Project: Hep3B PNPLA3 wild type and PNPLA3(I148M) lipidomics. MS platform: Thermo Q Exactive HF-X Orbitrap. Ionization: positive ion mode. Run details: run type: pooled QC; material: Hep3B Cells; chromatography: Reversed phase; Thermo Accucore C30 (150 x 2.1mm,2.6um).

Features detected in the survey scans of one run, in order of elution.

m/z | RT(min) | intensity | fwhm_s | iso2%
1434.0512 | 9.57 | 6.4e5 | 17 | 47
700.2351 | 9.59 | 7.1e5 | 8 | -
700.5271 | 9.60 | 7.7e5 | 24 | -
547.4717 | 9.62 | 9.1e5 | 12 | -
688.4912 | 9.63 | 8.1e6 | 8 | 14
774.5709 | 9.63 | 1.9e6 | 24 | -
717.6130 | 9.63 | 6.5e5 | 48 | -
888.4965 | 9.63 | 6.0e5 | 12 | -
951.2805 | 9.65 | 1.5e6 | 5 | 51
954.2792 | 9.65 | 7.9e5 | 6 | -
730.6367 | 9.65 | 6.6e5 | 26 | -
752.5783 | 9.65 | 6.5e5 | 19 | -
730.5985 | 9.66 | 1.3e6 | 23 | -
818.5071 | 9.66 | 9.9e5 | 11 | 69
780.6194 | 9.66 | 6.7e5 | 7 | -
1460.0675 | 9.66 | 6.3e5 | 15 | -
768.4931 | 9.68 | 2.0e6 | 20 | -
856.5115 | 9.68 | 9.9e5 | 7 | -
728.5220 | 9.69 | 6.7e6 | 69 | -
1250.7414 | 9.69 | 1.1e6 | 9 | -
784.5665 | 9.69 | 6.2e5 | 19 | -
881.5149 | 9.71 | 3.7e6 | 6 | 13
1040.6727 | 9.71 | 1.3e6 | 9 | -
726.5426 | 9.71 | 8.2e5 | 13 | -
897.4817 | 9.71 | 6.3e5 | 5 | -
788.5222 | 9.72 | 4.6e6 | 9 | 17
742.5377 | 9.72 | 2.4e6 | 42 | -
325.2735 | 9.72 | 1.2e6 | 12 | -
798.5627 | 9.72 | 1.0e6 | 10 | -
1597.0351 | 9.72 | 9.3e5 | 6 | -
730.4397 | 9.72 | 7.0e5 | 16 | -
1589.0644 | 9.72 | 6.4e5 | 10 | -
903.4975 | 9.72 | 6.0e5 | 4 | -
1227.7571 | 9.74 | 4.5e6 | 7 | 28
1249.7382 | 9.74 | 2.1e6 | 7 | -
1244.7827 | 9.74 | 2.1e6 | 7 | -
730.4613 | 9.74 | 1.7e6 | 24 | -
730.4769 | 9.74 | 1.6e6 | 21 | -
760.4860 | 9.74 | 1.6e6 | 8 | -
523.4722 | 9.74 | 1.1e6 | 6 | -
766.5949 | 9.74 | 9.2e5 | 18 | -
751.5683 | 9.74 | 9.1e5 | 13 | -
721.5859 | 9.74 | 9.1e5 | 12 | -
780.6380 | 9.74 | 8.9e5 | 16 | -
1761.1041 | 9.74 | 8.2e5 | 5 | -
780.4698 | 9.74 | 8.0e5 | 19 | -
597.4879 | 9.75 | 3.0e6 | 8 | -
1468.0371 | 9.75 | 9.6e5 | 8 | 45
1518.0509 | 9.75 | 8.3e5 | 9 | -
736.5473 | 9.75 | 7.4e5 | 15 | -
711.5406 | 9.76 | 6.0e6 | 14 | 11
1623.0506 | 9.76 | 1.1e6 | 6 | 56
817.5770 | 9.76 | 9.8e5 | 13 | -
1461.0718 | 9.76 | 5.9e5 | 20 | -
716.5209 | 9.78 | 2.4e6 | 70 | -
750.5636 | 9.78 | 2.2e6 | 13 | -
387.2891 | 9.78 | 1.5e6 | 11 | -
214.4856 | 9.78 | 9.8e5 | 22 | -
724.7960 | 9.78 | 9.1e5 | 25 | -
708.5538 | 9.78 | 6.8e5 | 12 | -
840.5738 | 9.80 | 3.9e6 | 8 | 20
823.5485 | 9.80 | 9.5e5 | 8 | -
736.3461 | 9.80 | 9.2e5 | 27 | -
363.2891 | 9.80 | 8.6e5 | 14 | -
856.5848 | 9.81 | 6.9e6 | 18 | 25
816.5737 | 9.81 | 2.0e6 | 12 | -
1615.0784 | 9.81 | 1.1e6 | 9 | 43
838.5581 | 9.81 | 8.5e5 | 11 | -
929.5118 | 9.81 | 7.5e5 | 8 | -
852.5593 | 9.84 | 3.8e6 | 9 | -
1787.1193 | 9.84 | 2.5e6 | 5 | 61
826.5947 | 9.84 | 8.8e5 | 27 | -
1770.0882 | 9.84 | 8.0e5 | 5 | -
1619.0360 | 9.84 | 6.4e5 | 9 | -
907.5304 | 9.86 | 6.2e6 | 9 | -
923.4959 | 9.86 | 1.4e6 | 7 | -
549.4874 | 9.89 | 6.4e6 | 19 | -
551.4942 | 9.89 | 6.4e5 | 21 | -
756.4758 | 9.90 | 1.1e6 | 13 | -
651.5346 | 9.91 | 1.3e6 | 9 | -
550.4912 | 9.93 | 2.6e6 | 14 | -
928.5916 | 9.93 | 2.2e6 | 8 | -
721.5022 | 9.93 | 1.5e6 | 10 | -
738.5336 | 9.93 | 1.4e6 | 4 | -
806.4959 | 9.93 | 1.3e6 | 7 | -
720.4952 | 9.93 | 1.1e6 | 8 | -
814.5360 | 9.93 | 1.0e6 | 11 | -
911.5654 | 9.93 | 7.1e5 | 8 | -
743.4821 | 9.93 | 6.8e5 | 10 | -
794.5090 | 9.93 | 6.3e5 | 13 | -
800.5897 | 9.93 | 6.1e5 | 20 | -
719.5712 | 9.95 | 2.4e6 | 10 | -
778.5355 | 9.99 | 7.4e6 | 19 | -
764.5487 | 9.99 | 1.3e6 | 7 | -
759.5622 | 10.00 | 2.9e6 | 39 | -
573.4879 | 10.00 | 8.4e5 | 9 | -
722.5330 | 10.00 | 8.3e5 | 12 | -
750.5074 | 10.02 | 6.7e6 | 7 | -
878.5751 | 10.02 | 3.3e6 | 8 | -
601.5184 | 10.02 | 3.0e6 | 6 | -
